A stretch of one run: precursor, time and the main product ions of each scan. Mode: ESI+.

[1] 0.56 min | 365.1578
87.042 / 1 | 107.087 / 1 | 116.076 / 1 |
127.039 / 1 | 138.088 / 2 | 140.068 / 1 |
147.120 / 1 | 156.074 / 1 | 157.075 / 1 |
160.079 / 1 | 163.025 / 1 | 164.124 / 1 |
166.083 / 1 | 171.078 / 1 | 171.139 / 1 |
173.057 / 1 | 177.117 / 1 | 193.035 / 1 |
201.037 / 1 | 223.180 / 1 | 228.073 / 1 |
244.113 / 1 | 292.990 / 1 | 297.103 / 1 |
305.152 / 2 | 306.172 / 1 | 310.105 / 1 |
318.128 / 1 | 321.117 / 1 | 337.209 / 1 |
345.211 / 1 | 348.135 / 1 | 355.148 / 1 |
357.219 / 1 | 363.164 / 21 | 365.157 / 100

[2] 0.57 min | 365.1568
86.101 / 1 | 109.023 / 1 | 122.925 / 1 |
148.048 / 1 | 148.112 / 1 | 156.072 / 1 |
166.049 / 1 | 170.090 / 1 | 173.059 / 1 |
175.037 / 1 | 177.104 / 1 | 181.035 / 1 |
183.075 / 1 | 185.077 / 1 | 185.928 / 1 |
188.078 / 1 | 201.072 / 1 | 215.077 / 1 |
218.068 / 1 | 223.112 / 1 | 235.004 / 1 |
238.985 / 1 | 245.063 / 1 | 271.037 / 1 |
274.114 / 1 | 286.057 / 1 | 302.098 / 1 |
318.137 / 1 | 331.106 / 1 | 337.206 / 1 |
345.161 / 1 | 346.156 / 2 | 349.143 / 1 |
362.705 / 1 | 363.161 / 20 | 365.156 / 100

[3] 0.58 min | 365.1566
207.052 / 1 | 216.118 / 1 | 243.063 / 1 |
305.153 / 1 | 321.118 / 1 | 341.966 / 1 |
363.161 / 20 | 365.156 / 100

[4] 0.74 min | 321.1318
81.056 / 4 | 88.075 / 4 | 114.087 / 5 |
118.920 / 7 | 121.070 / 5 | 130.051 / 5 |
130.085 / 4 | 134.059 / 4 | 144.068 / 4 |
147.077 / 6 | 158.097 / 6 | 166.059 / 6 |
166.092 / 4 | 167.066 / 4 | 172.150 / 5 |
173.129 / 12 | 176.088 / 5 | 176.982 / 4 |
178.017 / 4 | 179.087 / 10 | 181.046 / 7 |
194.075 / 9 | 202.086 / 5 | 216.104 / 4 |
216.930 / 4 | 218.081 / 5 | 219.079 / 5 |
226.011 / 5 | 231.058 / 4 | 240.110 / 4 |
261.137 / 9 | 276.192 / 9 | 285.102 / 6 |
290.038 / 4 | 319.136 / 100 | 321.130 / 86

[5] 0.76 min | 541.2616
75.054 / 2 | 95.086 / 1 | 148.073 / 2 |
178.057 / 2 | 191.002 / 2 | 204.981 / 1 |
207.053 / 2 | 212.062 / 2 | 219.005 / 2 |
219.069 / 2 | 228.085 / 2 | 236.078 / 2 |
252.026 / 2 | 270.127 / 2 | 298.018 / 2 |
304.879 / 1 | 305.160 / 2 | 335.099 / 2 |
339.133 / 2 | 341.005 / 1 | 345.131 / 2 |
355.085 / 4 | 360.125 / 2 | 360.167 / 2 |
368.062 / 2 | 371.155 / 2 | 389.017 / 1 |
407.158 / 2 | 408.205 / 2 | 433.978 / 2 |
491.303 / 1 | 537.348 / 2 | 539.158 / 3 |
539.214 / 3 | 539.266 / 10 | 541.262 / 100

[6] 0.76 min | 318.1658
79.057 / 16 | 80.045 / 8 | 86.063 / 10 |
87.040 / 17 | 99.074 / 9 | 105.057 / 11 |
111.065 / 9 | 116.091 / 8 | 123.120 / 9 |
128.151 / 13 | 129.061 / 11 | 141.095 / 10 |
144.082 / 12 | 144.102 / 14 | 145.084 / 13 |
146.089 / 22 | 165.028 / 8 | 171.115 / 12 |
180.070 / 8 | 185.161 / 8 | 187.089 / 13 |
199.074 / 14 | 199.128 / 10 | 201.114 / 14 |
219.992 / 16 | 224.964 / 10 | 226.050 / 9 |
228.020 / 8 | 243.102 / 10 | 247.019 / 9 |
280.094 / 9 | 290.125 / 10 | 299.140 / 13 |
305.032 / 12 | 316.162 / 9 | 318.165 / 100

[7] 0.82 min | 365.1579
95.084 / 6 | 126.059 / 4 | 135.092 / 5 |
138.068 / 4 | 140.043 / 5 | 163.079 / 5 |
168.066 / 8 | 168.972 / 5 | 201.090 / 5 |
202.079 / 4 | 204.053 / 5 | 216.066 / 5 |
220.104 / 4 | 224.036 / 4 | 226.121 / 4 |
228.127 / 5 | 229.099 / 5 | 231.003 / 5 |
257.011 / 5 | 259.099 / 4 | 267.088 / 4 |
271.058 / 4 | 272.128 / 4 | 283.878 / 5 |
288.119 / 5 | 289.065 / 4 | 296.136 / 4 |
305.118 / 6 | 305.159 / 7 | 319.288 / 5 |
337.206 / 9 | 354.054 / 4 | 357.234 / 12 |
363.062 / 6 | 363.164 / 53 | 365.158 / 100

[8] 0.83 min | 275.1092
80.050 / 4 | 84.081 / 5 | 86.091 / 5 |
110.978 / 4 | 116.987 / 4 | 118.080 / 5 |
125.027 / 8 | 133.015 / 4 | 136.076 / 8 |
144.065 / 3 | 158.003 / 3 | 158.078 / 4 |
158.124 / 3 | 161.010 / 5 | 166.959 / 3 |
171.009 / 7 | 175.014 / 4 | 178.134 / 5 |
181.090 / 7 | 197.043 / 5 | 209.048 / 4 |
212.073 / 4 | 220.095 / 3 | 224.038 / 5 |
228.122 / 6 | 229.001 / 3 | 230.109 / 8 |
231.074 / 3 | 231.117 / 5 | 238.879 / 5 |
239.089 / 3 | 250.970 / 3 | 275.107 / 100

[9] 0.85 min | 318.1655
84.048 / 5 | 100.078 / 6 | 102.056 / 4 |
111.046 / 4 | 116.063 / 4 | 121.077 / 4 |
125.028 / 6 | 125.989 / 5 | 133.033 / 6 |
134.002 / 5 | 139.057 / 5 | 143.128 / 4 |
144.140 / 5 | 153.089 / 6 | 155.081 / 5 |
157.087 / 4 | 160.084 / 6 | 162.054 / 4 |
173.128 / 7 | 175.102 / 6 | 197.129 / 5 |
199.164 / 4 | 200.138 / 7 | 201.123 / 6 |
207.148 / 4 | 226.047 / 5 | 226.956 / 6 |
228.142 / 4 | 244.246 / 4 | 245.871 / 4 |
272.127 / 13 | 289.052 / 5 | 298.103 / 7 |
316.149 / 11 | 316.215 / 9 | 318.163 / 100

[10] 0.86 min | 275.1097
83.057 / 9 | 97.098 / 8 | 100.072 / 6 |
106.962 / 7 | 107.058 / 7 | 108.057 / 9 |
111.057 / 10 | 117.075 / 10 | 120.982 / 7 |
122.061 / 7 | 127.001 / 6 | 127.038 / 7 |
133.990 / 7 | 145.050 / 7 | 145.068 / 8 |
155.076 / 7 | 161.056 / 7 | 177.104 / 7 |
180.102 / 9 | 182.060 / 7 | 185.082 / 9 |
203.038 / 11 | 203.960 / 7 | 204.995 / 8 |
212.072 / 8 | 212.100 / 8 | 215.092 / 7 |
216.072 / 8 | 216.176 / 10 | 229.994 / 7 |
231.051 / 7 | 231.248 / 8 | 241.082 / 6 |
243.085 / 6 | 258.076 / 10 | 275.108 / 100

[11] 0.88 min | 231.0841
86.095 / 6 | 97.990 / 7 | 113.057 / 4 |
114.090 / 11 | 115.058 / 6 | 116.002 / 11 |
130.124 / 6 | 139.098 / 3 | 144.032 / 9 |
151.074 / 9 | 153.051 / 3 | 156.078 / 5 |
166.110 / 7 | 167.043 / 5 | 172.078 / 8 |
184.137 / 10 | 185.024 / 8 | 191.079 / 6 |
201.016 / 6 | 201.092 / 9 | 203.019 / 8 |
207.012 / 9 | 212.999 / 8 | 213.097 / 8 |
215.092 / 8 | 227.017 / 5 | 231.084 / 100

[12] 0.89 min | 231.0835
84.082 / 7 | 90.035 / 4 | 100.038 / 9 |
102.968 / 7 | 116.074 / 6 | 119.019 / 5 |
130.004 / 8 | 130.124 / 8 | 138.094 / 15 |
141.052 / 5 | 147.036 / 7 | 147.986 / 8 |
166.122 / 9 | 172.048 / 6 | 184.095 / 8 |
184.133 / 13 | 190.074 / 4 | 195.018 / 12 |
200.062 / 4 | 202.018 / 6 | 202.211 / 6 |
231.084 / 100

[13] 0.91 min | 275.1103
86.097 / 13 | 99.090 / 7 | 105.071 / 12 |
109.074 / 20 | 112.035 / 9 | 116.984 / 6 |
130.096 / 6 | 134.021 / 8 | 140.078 / 9 |
146.085 / 8 | 148.023 / 7 | 168.081 / 9 |
168.967 / 8 | 185.087 / 7 | 185.123 / 8 |
201.102 / 9 | 211.975 / 9 | 212.074 / 6 |
213.114 / 5 | 217.105 / 6 | 218.982 / 6 |
228.097 / 5 | 229.995 / 10 | 231.069 / 9 |
231.110 / 5 | 240.089 / 9 | 241.033 / 21 |
241.953 / 11 | 242.076 / 7 | 243.899 / 7 |
244.060 / 8 | 258.135 / 6 | 259.088 / 9 |
262.023 / 8 | 273.133 / 9 | 275.111 / 100

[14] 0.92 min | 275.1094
85.065 / 4 | 95.045 / 2 | 106.051 / 4 |
118.049 / 4 | 136.006 / 3 | 152.979 / 3 |
157.105 / 3 | 157.147 / 3 | 159.006 / 4 |
159.910 / 4 | 160.110 / 4 | 163.038 / 3 |
163.085 / 3 | 166.040 / 3 | 175.118 / 3 |
185.043 / 3 | 195.024 / 2 | 203.884 / 3 |
206.978 / 4 | 212.013 / 3 | 213.888 / 3 |
216.056 / 6 | 217.102 / 3 | 228.098 / 2 |
229.992 / 5 | 233.014 / 6 | 233.047 / 5 |
238.104 / 4 | 248.012 / 4 | 248.076 / 3 |
256.080 / 3 | 265.060 / 4 | 269.824 / 2 |
273.086 / 4 | 273.129 / 3 | 275.109 / 100

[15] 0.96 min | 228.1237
105.066 / 15 | 113.964 / 23 | 114.092 / 42 |
114.974 / 14 | 116.067 / 11 | 116.990 / 16 |
124.041 / 14 | 129.992 / 15 | 136.955 / 16 |
162.100 / 9 | 164.103 / 19 | 167.105 / 12 |
169.126 / 20 | 172.090 / 24 | 172.147 / 5 |
181.949 / 15 | 182.120 / 83 | 184.134 / 21 |
186.953 / 14 | 191.058 / 11 | 197.103 / 15 |
210.114 / 10 | 221.029 / 13 | 228.123 / 100

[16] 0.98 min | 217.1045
93.071 / 7 | 96.035 / 8 | 114.052 / 9 |
116.070 / 7 | 119.083 / 14 | 132.961 / 9 |
147.064 / 6 | 151.933 / 11 | 155.017 / 10 |
156.971 / 5 | 158.058 / 11 | 171.005 / 3 |
174.189 / 6 | 174.993 / 7 | 179.910 / 7 |
186.234 / 3 | 188.927 / 7 | 189.040 / 5 |
207.075 / 10 | 217.103 / 100

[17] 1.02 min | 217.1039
84.957 / 6 | 86.057 / 5 | 88.073 / 6 |
96.042 / 7 | 103.054 / 7 | 121.066 / 8 |
124.072 / 9 | 136.016 / 6 | 138.092 / 6 |
138.952 / 8 | 144.081 / 22 | 156.078 / 7 |
159.090 / 4 | 160.076 / 9 | 163.061 / 7 |
163.148 / 4 | 167.017 / 7 | 172.130 / 7 |
179.025 / 6 | 192.069 / 8 | 217.108 / 100

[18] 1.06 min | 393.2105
80.947 / 3 | 115.965 / 3 | 123.075 / 2 |
125.096 / 2 | 130.062 / 2 | 135.948 / 2 |
148.064 / 2 | 149.023 / 18 | 150.027 / 4 |
166.118 / 2 | 167.038 / 2 | 169.052 / 3 |
193.046 / 3 | 212.927 / 2 | 213.155 / 3 |
216.061 / 4 | 232.111 / 2 | 236.082 / 2 |
239.148 / 2 | 244.157 / 4 | 265.067 / 2 |
269.070 / 2 | 278.087 / 2 | 293.117 / 2 |
305.153 / 2 | 323.126 / 2 | 324.020 / 2 |
326.083 / 2 | 329.172 / 5 | 332.094 / 2 |
341.234 / 2 | 347.186 / 10 | 387.231 / 3 |
389.886 / 2 | 391.171 / 5 | 393.206 / 100

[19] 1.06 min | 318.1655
84.045 / 14 | 85.062 / 12 | 87.055 / 13 |
95.091 / 19 | 98.029 / 14 | 101.064 / 20 |
123.079 / 20 | 132.076 / 11 | 138.054 / 12 |
143.121 / 17 | 152.021 / 21 | 167.072 / 16 |
170.084 / 14 | 173.943 / 12 | 179.017 / 16 |
194.134 / 15 | 198.077 / 14 | 201.041 / 13 |
206.085 / 26 | 211.081 / 13 | 215.083 / 12 |
220.101 / 15 | 229.130 / 13 | 239.907 / 17 |
245.038 / 15 | 257.096 / 13 | 259.065 / 15 |
264.985 / 12 | 270.897 / 13 | 272.115 / 13 |
300.069 / 13 | 308.955 / 12 | 311.091 / 13 |
316.144 / 14 | 316.210 / 26 | 318.164 / 100

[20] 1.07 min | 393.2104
84.083 / 3 | 138.986 / 3 | 146.085 / 3 |
148.989 / 3 | 149.022 / 15 | 150.023 / 3 |
150.092 / 3 | 163.077 / 3 | 167.032 / 5 |
174.093 / 3 | 175.997 / 3 | 206.070 / 3 |
207.050 / 3 | 227.032 / 2 | 227.195 / 2 |
246.026 / 3 | 248.018 / 3 | 253.022 / 3 |
263.039 / 4 | 280.162 / 3 | 281.092 / 3 |
283.322 / 3 | 295.162 / 3 | 296.875 / 3 |
301.085 / 3 | 312.050 / 3 | 315.006 / 3 |
341.842 / 3 | 346.018 / 3 | 347.185 / 12 |
371.247 / 3 | 376.149 / 4 | 378.156 / 3 |
391.107 / 3 | 391.241 / 5 | 393.209 / 100

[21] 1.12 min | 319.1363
77.040 / 13 | 86.096 / 19 | 116.068 / 18 |
120.938 / 13 | 131.974 / 6 | 137.023 / 15 |
138.060 / 25 | 144.068 / 12 | 158.963 / 14 |
165.125 / 18 | 173.982 / 11 | 174.111 / 16 |
177.051 / 16 | 192.020 / 16 | 197.112 / 15 |
205.051 / 16 | 207.142 / 13 | 211.997 / 17 |
216.066 / 11 | 231.033 / 12 | 241.006 / 18 |
241.178 / 18 | 253.995 / 16 | 255.230 / 9 |
269.082 / 11 | 270.136 / 10 | 271.066 / 11 |
272.131 / 13 | 273.121 / 13 | 283.214 / 12 |
290.128 / 14 | 300.124 / 9 | 303.090 / 11 |
316.387 / 11 | 317.100 / 28 | 319.133 / 100

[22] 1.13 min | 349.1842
102.055 / 5 | 136.073 / 4 | 143.990 / 6 |
157.121 / 4 | 163.022 / 7 | 167.082 / 21 |
172.950 / 3 | 181.060 / 4 | 182.047 / 3 |
185.090 / 5 | 186.117 / 5 | 192.913 / 3 |
194.079 / 2 | 199.168 / 4 | 214.036 / 4 |
214.081 / 3 | 215.098 / 5 | 223.105 / 3 |
232.092 / 3 | 235.063 / 5 | 237.130 / 5 |
237.148 / 5 | 245.135 / 5 | 256.216 / 3 |
258.108 / 7 | 276.144 / 3 | 290.009 / 3 |
321.228 / 6 | 327.004 / 4 | 328.155 / 6 |
328.816 / 3 | 339.113 / 4 | 346.014 / 3 |
347.131 / 3 | 347.191 / 4 | 349.184 / 100

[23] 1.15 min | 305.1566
81.033 / 7 | 86.093 / 5 | 93.975 / 3 |
111.058 / 5 | 113.058 / 6 | 115.051 / 6 |
140.062 / 6 | 145.092 / 6 | 159.036 / 6 |
166.036 / 4 | 169.098 / 5 | 170.061 / 9 |
177.134 / 6 | 201.064 / 6 | 203.000 / 6 |
206.099 / 4 | 209.098 / 8 | 217.159 / 5 |
221.074 / 5 | 228.100 / 4 | 229.134 / 5 |
230.066 / 6 | 233.084 / 4 | 234.119 / 6 |
234.994 / 6 | 236.941 / 7 | 238.088 / 8 |
245.090 / 5 | 255.004 / 5 | 263.920 / 4 |
280.964 / 8 | 286.050 / 6 | 288.114 / 5 |
303.135 / 12 | 303.230 / 4 | 305.154 / 100

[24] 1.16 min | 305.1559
81.036 / 5 | 85.026 / 6 | 93.072 / 7 |
113.963 / 4 | 125.070 / 5 | 132.068 / 6 |
137.023 / 7 | 140.070 / 6 | 154.082 / 5 |
157.134 / 5 | 158.122 / 10 | 160.071 / 6 |
163.029 / 6 | 168.119 / 7 | 173.079 / 7 |
179.058 / 6 | 182.072 / 5 | 191.874 / 8 |
192.061 / 6 | 193.100 / 4 | 194.115 / 5 |
195.081 / 6 | 203.140 / 4 | 220.875 / 5 |
247.018 / 6 | 253.888 / 5 | 261.005 / 5 |
261.125 / 6 | 262.095 / 4 | 282.912 / 7 |
286.097 / 7 | 288.154 / 6 | 299.111 / 7 |
303.104 / 5 | 303.147 / 15 | 305.157 / 100

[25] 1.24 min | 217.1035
85.027 / 11 | 97.048 / 11 | 105.032 / 7 |
119.975 / 6 | 121.065 / 20 | 131.974 / 10 |
143.074 / 12 | 144.077 / 22 | 146.101 / 9 |
151.002 / 7 | 154.081 / 9 | 170.088 / 10 |
179.114 / 11 | 197.998 / 13 | 199.108 / 8 |
200.087 / 8 | 217.103 / 100

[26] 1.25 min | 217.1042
96.043 / 18 | 121.065 / 10 | 122.067 / 11 |
137.092 / 8 | 144.078 / 18 | 152.940 / 8 |
153.056 / 8 | 156.100 / 10 | 170.082 / 5 |
175.964 / 5 | 180.148 / 9 | 194.996 / 8 |
217.105 / 100

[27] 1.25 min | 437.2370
93.066 / 5 | 95.083 / 4 | 100.040 / 6 |
143.948 / 4 | 146.985 / 5 | 156.046 / 5 |
156.076 / 6 | 163.026 / 4 | 195.063 / 4 |
208.019 / 5 | 214.075 / 5 | 222.988 / 4 |
230.071 / 6 | 247.094 / 4 | 248.846 / 5 |
257.064 / 4 | 290.899 / 4 | 303.189 / 4 |
311.266 / 5 | 327.168 / 4 | 330.949 / 5 |
332.187 / 5 | 336.070 / 6 | 341.144 / 5 |
343.056 / 6 | 373.049 / 4 | 376.122 / 4 |
381.025 / 4 | 389.246 / 5 | 391.826 / 5 |
416.158 / 4 | 418.181 / 4 | 429.861 / 5 |
435.139 / 5 | 435.174 / 10 | 437.236 / 100

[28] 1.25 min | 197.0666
82.039 / 9 | 112.984 / 15 | 140.043 / 57 |
197.068 / 100

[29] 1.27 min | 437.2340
120.077 / 5 | 152.961 / 3 | 159.005 / 3 |
164.000 / 3 | 170.948 / 4 | 173.999 / 4 |
206.035 / 3 | 208.072 / 3 | 213.037 / 3 |
246.959 / 3 | 266.074 / 4 | 272.092 / 3 |
274.997 / 3 | 279.028 / 4 | 281.038 / 3 |
285.135 / 5 | 287.342 / 5 | 292.119 / 6 |
333.145 / 6 | 333.349 / 4 | 337.213 / 5 |
339.232 / 5 | 356.064 / 7 | 359.258 / 3 |
363.066 / 3 | 372.890 / 3 | 373.208 / 3 |
378.267 / 3 | 397.127 / 6 | 397.179 / 5 |
398.032 / 5 | 398.427 / 3 | 399.185 / 3 |
422.027 / 4 | 435.197 / 4 | 437.237 / 100

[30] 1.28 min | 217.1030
112.075 / 10 | 121.063 / 9 | 126.094 / 14 |
131.962 / 5 | 138.991 / 10 | 144.079 / 32 |
151.009 / 9 | 159.074 / 14 | 164.055 / 4 |
171.089 / 4 | 180.082 / 8 | 181.013 / 8 |
198.095 / 7 | 204.012 / 4 | 207.013 / 9 |
217.105 / 100

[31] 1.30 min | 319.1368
86.095 / 15 | 89.056 / 17 | 93.066 / 14 |
123.040 / 18 | 146.999 / 9 | 152.072 / 18 |
157.009 / 17 | 162.095 / 13 | 169.101 / 9 |
181.034 / 9 | 188.073 / 9 | 189.047 / 9 |
190.101 / 16 | 198.958 / 18 | 202.085 / 20 |
203.146 / 15 | 211.089 / 20 | 217.112 / 13 |
218.961 / 11 | 222.920 / 14 | 225.061 / 11 |
227.061 / 11 | 233.048 / 9 | 244.124 / 14 |
249.009 / 10 | 249.840 / 20 | 256.850 / 15 |
261.061 / 12 | 261.136 / 11 | 268.193 / 20 |
272.004 / 16 | 272.177 / 17 | 299.282 / 17 |
302.069 / 9 | 315.081 / 14 | 319.138 / 100

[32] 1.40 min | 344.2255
86.095 / 16 | 109.048 / 11 | 114.064 / 14 |
123.116 / 20 | 133.086 / 16 | 135.064 / 14 |
145.072 / 11 | 147.059 / 24 | 151.018 / 15 |
167.057 / 16 | 174.971 / 8 | 176.995 / 17 |
178.113 / 10 | 184.120 / 16 | 186.116 / 19 |
197.143 / 13 | 206.109 / 12 | 218.117 / 13 |
220.863 / 18 | 224.244 / 14 | 229.072 / 18 |
229.118 / 17 | 260.030 / 16 | 263.237 / 11 |
267.942 / 17 | 268.147 / 12 | 276.896 / 10 |
291.794 / 12 | 298.128 / 12 | 302.105 / 13 |
325.179 / 10 | 327.202 / 100 | 330.009 / 9 |
336.839 / 14 | 342.174 / 21 | 342.226 / 13

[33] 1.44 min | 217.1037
97.028 / 6 | 118.088 / 12 | 128.044 / 11 |
143.078 / 11 | 144.083 / 37 | 146.166 / 5 |
151.940 / 13 | 163.163 / 8 | 171.059 / 14 |
176.982 / 10 | 182.117 / 14 | 184.031 / 29 |
199.118 / 10 | 199.192 / 12 | 217.104 / 100

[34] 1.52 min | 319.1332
107.069 / 10 | 126.091 / 7 | 134.990 / 18 |
135.115 / 12 | 141.088 / 8 | 144.018 / 12 |
153.020 / 14 | 166.019 / 15 | 166.092 / 14 |
176.120 / 16 | 177.119 / 12 | 178.083 / 15 |
180.096 / 10 | 180.109 / 12 | 187.789 / 9 |
196.104 / 13 | 202.018 / 7 | 202.059 / 11 |
206.928 / 13 | 207.122 / 11 | 212.093 / 12 |
213.099 / 10 | 226.063 / 5 | 243.044 / 15 |
261.128 / 12 | 274.129 / 8 | 277.124 / 12 |
280.911 / 12 | 282.109 / 7 | 301.980 / 16 |
302.136 / 12 | 317.168 / 13 | 319.134 / 100

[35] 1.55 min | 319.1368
95.083 / 16 | 110.970 / 14 | 114.099 / 12 |
132.078 / 15 | 147.067 / 14 | 151.074 / 12 |
162.966 / 9 | 166.976 / 9 | 177.007 / 14 |
178.042 / 12 | 188.964 / 7 | 189.069 / 16 |
198.951 / 9 | 201.122 / 11 | 202.021 / 14 |
211.088 / 12 | 212.087 / 9 | 212.860 / 11 |
217.073 / 11 | 220.260 / 4 | 223.086 / 12 |
227.038 / 25 | 227.088 / 12 | 255.069 / 15 |
255.223 / 12 | 261.131 / 15 | 267.874 / 11 |
274.100 / 17 | 275.086 / 16 | 277.032 / 12 |
285.891 / 12 | 297.879 / 9 | 302.130 / 9 |
303.142 / 17 | 317.208 / 13 | 319.134 / 100

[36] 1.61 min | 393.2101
120.078 / 5 | 121.030 / 5 | 123.061 / 4 |
149.019 / 13 | 152.139 / 7 | 160.987 / 5 |
165.967 / 7 | 178.082 / 5 | 181.048 / 5 |
185.070 / 4 | 186.038 / 5 | 202.982 / 6 |
206.090 / 5 | 209.060 / 6 | 212.054 / 7 |
218.037 / 5 | 219.155 / 5 | 233.045 / 7 |
245.127 / 4 | 260.056 / 4 | 265.017 / 4 |
270.097 / 6 | 271.810 / 6 | 277.097 / 11 |
281.178 / 5 | 290.132 / 4 | 309.143 / 4 |
325.146 / 5 | 329.178 / 12 | 331.219 / 4 |
342.804 / 5 | 347.189 / 5 | 354.873 / 5 |
365.195 / 5 | 391.187 / 10 | 393.211 / 100

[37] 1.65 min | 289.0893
85.024 / 5 | 113.060 / 4 | 132.102 / 5 |
133.017 / 6 | 142.082 / 4 | 144.061 / 8 |
152.059 / 5 | 158.091 / 4 | 170.058 / 6 |
174.876 / 3 | 178.098 / 7 | 178.984 / 9 |
185.106 / 4 | 195.069 / 4 | 196.043 / 6 |
204.945 / 7 | 208.882 / 4 | 221.071 / 4 |
222.031 / 8 | 223.117 / 6 | 227.199 / 17 |
231.004 / 5 | 233.048 / 6 | 236.043 / 6 |
239.066 / 5 | 242.102 / 5 | 244.096 / 3 |
249.006 / 7 | 264.910 / 7 | 265.093 / 4 |
271.142 / 5 | 272.125 / 5 | 273.077 / 3 |
275.090 / 3 | 287.143 / 16 | 289.088 / 100

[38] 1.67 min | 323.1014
84.958 / 14 | 97.064 / 10 | 113.094 / 16 |
137.009 / 16 | 147.111 / 13 | 163.020 / 18 |
164.036 / 20 | 167.046 / 15 | 171.144 / 13 |
179.001 / 10 | 181.037 / 17 | 189.037 / 8 |
203.120 / 15 | 207.059 / 14 | 209.080 / 10 |
216.073 / 28 | 219.072 / 15 | 220.059 / 19 |
225.060 / 11 | 237.145 / 10 | 245.016 / 8 |
246.118 / 12 | 251.087 / 23 | 257.004 / 10 |
258.060 / 9 | 265.902 / 10 | 274.974 / 13 |
277.094 / 100 | 278.096 / 17 | 278.129 / 9 |
283.158 / 11 | 287.153 / 12 | 296.141 / 13 |
321.127 / 10 | 321.153 / 19 | 321.234 / 25

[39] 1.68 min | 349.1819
86.093 / 6 | 107.087 / 7 | 116.973 / 5 |
137.973 / 3 | 147.994 / 6 | 148.074 / 6 |
150.989 / 5 | 151.089 / 5 | 167.001 / 4 |
167.083 / 5 | 175.007 / 4 | 182.059 / 7 |
186.111 / 5 | 187.089 / 5 | 193.090 / 8 |
198.091 / 12 | 207.113 / 5 | 208.970 / 4 |
214.080 / 5 | 215.999 / 8 | 230.982 / 4 |
231.110 / 5 | 233.071 / 6 | 243.066 / 6 |
247.104 / 5 | 248.963 / 4 | 256.082 / 6 |
267.969 / 5 | 283.167 / 6 | 290.163 / 3 |
306.154 / 8 | 324.937 / 5 | 333.150 / 3 |
340.998 / 7 | 347.165 / 8 | 349.184 / 100

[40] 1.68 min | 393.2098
88.003 / 9 | 125.042 / 7 | 144.959 / 5 |
144.997 / 7 | 152.023 / 9 | 167.030 / 7 |
174.003 / 6 | 179.086 / 7 | 181.029 / 5 |
182.903 / 7 | 183.088 / 5 | 184.071 / 7 |
190.069 / 6 | 191.039 / 8 | 194.014 / 5 |
218.210 / 7 | 220.048 / 7 | 227.024 / 9 |
229.017 / 5 | 236.094 / 8 | 247.043 / 5 |
248.161 / 7 | 255.049 / 6 | 255.075 / 5 |
275.164 / 7 | 288.907 / 7 | 289.134 / 5 |
317.942 / 11 | 318.038 / 5 | 328.147 / 6 |
347.188 / 10 | 351.093 / 7 | 358.795 / 9 |
359.151 / 5 | 378.216 / 5 | 393.208 / 100

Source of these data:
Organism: Homo sapiens
MS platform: maXis
Study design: Fecal samples from American Gut Project participants, a subset chosen for high or low plant consumption.
Preparation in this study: Fecal samples extracted with ethanol; C18 reversed-phase UPLC on a Bruker maXis Impact, positive-mode LC-MS/MS.
Method: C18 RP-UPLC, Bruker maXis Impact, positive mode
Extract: ethanol
Material: feces
Study: AGP high/low plant consumption subset
Tags: fecal, human
